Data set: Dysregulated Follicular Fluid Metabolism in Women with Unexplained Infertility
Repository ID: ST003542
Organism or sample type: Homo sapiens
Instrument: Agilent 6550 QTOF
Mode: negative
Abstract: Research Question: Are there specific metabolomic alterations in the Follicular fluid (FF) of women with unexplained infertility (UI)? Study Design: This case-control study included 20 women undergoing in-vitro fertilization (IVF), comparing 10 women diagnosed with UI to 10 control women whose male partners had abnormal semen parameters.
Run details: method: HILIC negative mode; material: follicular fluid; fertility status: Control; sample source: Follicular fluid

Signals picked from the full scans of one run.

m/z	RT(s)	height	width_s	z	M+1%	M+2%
203.8314	1061	7.2e2	35	-	-	-
260.9310	1061	6.3e2	24	-	-	-
253.0196	1061	4.5e2	11	-	-	-
265.8497	1062	4.7e2	10	-	-	-
311.8814	1062	4.3e2	13	-	-	-
138.9156	1062	3.7e2	6	-	-	-
126.8833	1062	3.0e2	13	-	-	-
257.0653	1063	9.5e2	13	-	-	-
228.8469	1063	7.6e2	36	-	-	-
171.0190	1064	6.4e2	34	-	-	-
175.9579	1064	4.9e2	52	-	-	-
232.8397	1064	4.7e2	11	-	-	-
261.8886	1064	4.3e2	23	-	-	-
194.9038	1065	5.3e2	41	-	-	-
127.0031	1066	5.1e2	91	-	-	-
188.8671	1066	3.4e2	11	-	-	-
137.0242	1066	2.6e2	10	-	-	-
228.9566	1068	8.2e2	27	-	-	-
249.0364	1068	8.0e2	32	-	-	-
183.9122	1068	6.6e2	46	-	-	-
206.8705	1068	4.9e2	19	-	-	-
126.8798	1068	4.0e2	25	-	-	-
152.8834	1068	3.3e2	9	-	-	-
158.9042	1071	8.5e2	15	-	-	-
232.9254	1071	7.5e2	13	-	-	-
260.7869	1071	5.7e2	13	-	-	-
177.0405	1074	7.7e2	14	-	-	-
305.0468	1074	6.9e2	63	-	-	-
250.9013	1074	3.7e2	21	-	-	-
280.9367	1075	8.6e2	70	-	-	-
299.9535	1075	6.4e2	15	-	-	-
151.9188	1075	5.9e2	100	-	-	-
315.8329	1075	4.6e2	45	-	-	-
240.9114	1075	4.2e2	10	-	-	-
330.9208	1075	4.1e2	17	-	-	-
317.8305	1075	3.8e2	11	-	-	-
210.9163	1076	3.7e2	6	-	-	-
204.8245	1076	3.6e2	23	-	-	-
372.9010	1076	2.6e2	16	-	-	-
306.9361	1077	1.1e3	56	-	-	-
185.8762	1077	6.4e2	43	-	-	-
165.9025	1077	3.6e2	10	-	-	-
123.0092	1078	5.4e2	13	-	-	-
170.9451	1078	4.1e2	35	-	-	-
204.9157	1078	3.8e2	38	-	-	-
301.8847	1078	3.3e2	12	-	-	-
116.0346	1080	9.7e2	68	-	-	-
228.8483	1080	8.6e2	54	-	-	-
134.8932	1080	4.3e2	35	-	-	-
194.8671	1083	9.7e2	13	-	-	-
150.8598	1083	7.9e2	33	-	-	-
256.7729	1083	7.8e2	15	-	-	-
196.8667	1083	7.3e2	24	-	-	-
158.8925	1083	7.0e2	9	-	-	-
260.7876	1083	5.4e2	22	-	-	-
216.8079	1083	4.7e2	61	-	-	-
224.8387	1084	5.1e2	19	-	-	-
255.2318	1084	4.7e2	62	-	-	-
182.8734	1084	4.5e2	20	-	-	-
111.0078	1084	4.4e2	46	-	-	-
132.9962	1084	4.0e2	12	-	-	-
138.9182	1086	7.4e2	43	-	-	-
188.8627	1086	5.1e2	11	-	-	-
102.9498	1086	4.5e2	19	-	-	-
310.8804	1087	7.7e2	18	-	-	-
260.8127	1087	6.6e2	11	-	-	-
356.9921	1087	4.5e2	34	-	-	-
210.9077	1087	3.2e2	11	-	-	-
193.0542	1088	6.4e2	16	-	-	-
198.9252	1088	4.6e2	17	-	-	-
234.9280	1088	4.2e2	9	-	-	-
203.7984	1089	8.3e2	45	-	-	-
206.8715	1089	4.7e2	13	-	-	-
140.9153	1089	4.2e2	21	-	-	-
230.8820	1089	3.5e2	13	-	-	-
210.9487	1090	1.1e3	105	-	-	-
150.9490	1090	4.6e2	8	-	-	-
171.0190	1090	4.3e2	13	-	-	-
132.8851	1092	8.4e2	90	-	-	-
218.8075	1092	7.5e2	88	-	-	-
202.8293	1092	3.5e2	20	-	-	-
230.8444	1095	7.8e2	75	-	-	-
204.8257	1095	4.5e2	18	-	-	-
121.0289	1095	4.0e2	21	-	-	-
104.9590	1095	3.0e2	9	-	-	-
234.9320	1096	7.3e2	17	-	-	-
232.8421	1096	5.7e2	26	-	-	-
133.0129	1096	4.5e2	20	-	-	-
180.9008	1096	3.0e2	11	-	-	-
263.8523	1097	5.6e2	57	-	-	-
210.9992	1097	4.4e2	29	-	-	-
296.9093	1097	3.9e2	14	-	-	-
140.8669	1097	3.9e2	15	-	-	-
161.9470	1098	6.7e2	13	-	-	-
125.0232	1099	9.6e2	50	-	-	-
112.9394	1099	3.2e2	18	-	-	-
156.9542	1100	9.6e2	18	-	-	-
154.9597	1100	8.5e2	13	-	-	-
192.8700	1100	8.5e2	82	-	-	-
198.8891	1100	6.5e2	12	-	-	-
335.9231	1100	6.1e2	35	-	-	-
337.9242	1100	5.1e2	56	-	-	-
102.9485	1100	4.9e2	16	-	-	-
178.8252	1100	4.3e2	6	-	-	-
182.8588	1100	3.7e2	54	-	-	-
183.9100	1101	5.2e2	24	-	-	-
268.8017	1101	4.1e2	6	-	-	-
182.9533	1103	1.0e3	95	-	-	-
299.9502	1106	3.9e2	11	-	-	-
116.9275	1108	8.1e2	53	-	-	-
168.9468	1108	6.0e2	71	-	-	-
232.8377	1108	4.8e2	22	-	-	-
116.9948	1108	3.6e2	28	-	-	-
126.8823	1108	3.4e2	11	-	-	-
341.8304	1108	3.1e2	14	-	-	-
228.9590	1109	9.6e2	60	-	-	-
256.9533	1109	8.2e2	42	-	-	-
121.0291	1109	5.3e2	10	-	-	-
230.8792	1109	4.2e2	13	-	-	-
258.7657	1109	4.1e2	23	-	-	-
132.9948	1112	4.6e2	17	-	-	-
178.8234	1112	3.6e2	13	-	-	-
150.8600	1113	8.1e2	30	-	-	-
120.9366	1113	7.2e2	79	-	-	-
113.0231	1113	4.8e2	20	-	-	-
102.9540	1115	3.8e2	40	-	-	-
310.8242	1115	3.6e2	23	-	-	-
193.0537	1118	6.5e2	19	-	-	-
170.8933	1118	5.8e2	15	-	-	-
127.0389	1118	4.7e2	79	-	-	-
100.9133	1118	4.1e2	24	-	-	-
194.9060	1118	4.0e2	15	-	-	-
264.7824	1118	3.7e2	13	-	-	-
247.0423	1120	1.1e3	19	-	-	-
234.9293	1120	5.9e2	24	-	-	-
208.9600	1120	5.0e2	16	-	-	-
248.9045	1120	4.3e2	16	-	-	-
120.9340	1120	4.0e2	17	-	-	-
152.9771	1122	1.1e3	59	-	-	-
313.0797	1122	2.6e2	14	-	-	-
150.8565	1123	5.5e2	15	-	-	-
203.8326	1123	4.9e2	46	-	-	-
198.8834	1123	4.8e2	14	-	-	-
177.0376	1123	4.0e2	13	-	-	-
126.8803	1123	3.5e2	17	-	-	-
249.0375	1124	5.8e2	8	-	-	-
140.9173	1124	5.7e2	35	-	-	-
196.8640	1124	4.6e2	13	-	-	-
178.8250	1124	3.9e2	15	-	-	-
315.8745	1124	2.9e2	8	-	-	-
298.9796	1124	2.7e2	30	-	-	-
154.9596	1126	9.5e2	23	-	-	-
224.8401	1126	4.6e2	33	-	-	-
170.9872	1129	6.9e2	75	-	-	-
143.8655	1129	6.2e2	15	-	-	-
262.7794	1129	4.7e2	8	-	-	-
254.9914	1129	3.4e2	20	-	-	-
172.9561	1130	7.9e2	103	-	-	-
264.7819	1130	5.8e2	12	-	-	-
204.9555	1130	5.6e2	42	-	-	-
190.9266	1130	5.4e2	23	-	-	-
134.9863	1130	3.5e2	18	-	-	-
244.9610	1130	3.3e2	11	-	-	-
292.8917	1130	3.1e2	11	-	-	-
122.9337	1130	3.0e2	18	-	-	-
161.9468	1131	6.1e2	21	-	-	-
230.8464	1131	5.5e2	12	-	-	-
112.9846	1132	9.4e2	65	-	-	-
175.8267	1133	7.6e2	50	-	-	-
194.8644	1133	5.9e2	22	-	-	-
185.8754	1133	5.8e2	13	-	-	-
110.9423	1133	5.2e2	27	-	-	-
180.8615	1133	5.1e2	32	-	-	-
177.0181	1133	4.4e2	12	-	-	-
112.9363	1133	3.5e2	9	-	-	-
181.8983	1133	2.9e2	7	-	-	-
265.8460	1134	7.9e2	60	-	-	-
138.9161	1134	6.1e2	41	-	-	-
150.8867	1134	5.4e2	23	-	-	-
175.9590	1134	5.1e2	33	-	-	-
159.8777	1134	3.1e2	12	-	-	-
148.9482	1136	1.0e3	54	-	-	-
200.9210	1136	6.3e2	122	-	-	-
336.9206	1136	3.2e2	11	-	-	-
140.9556	1136	2.6e2	8	-	-	-
204.8259	1139	4.6e2	12	-	-	-
262.8557	1139	3.6e2	14	-	-	-
168.9485	1142	7.6e2	37	-	-	-
232.9213	1142	7.1e2	17	-	-	-
116.9236	1142	4.7e2	13	-	-	-
102.9095	1142	3.8e2	43	-	-	-
256.7689	1144	7.2e2	15	-	-	-
114.9878	1144	5.5e2	72	-	-	-
134.8942	1144	5.3e2	33	-	-	-
180.8996	1144	5.2e2	20	-	-	-
136.9110	1144	4.0e2	13	-	-	-
278.9177	1145	1.0e3	10	-	-	-
154.9725	1145	8.9e2	26	-	-	-
146.0442	1145	8.0e2	6	-	-	-
158.8919	1145	6.3e2	30	-	-	-
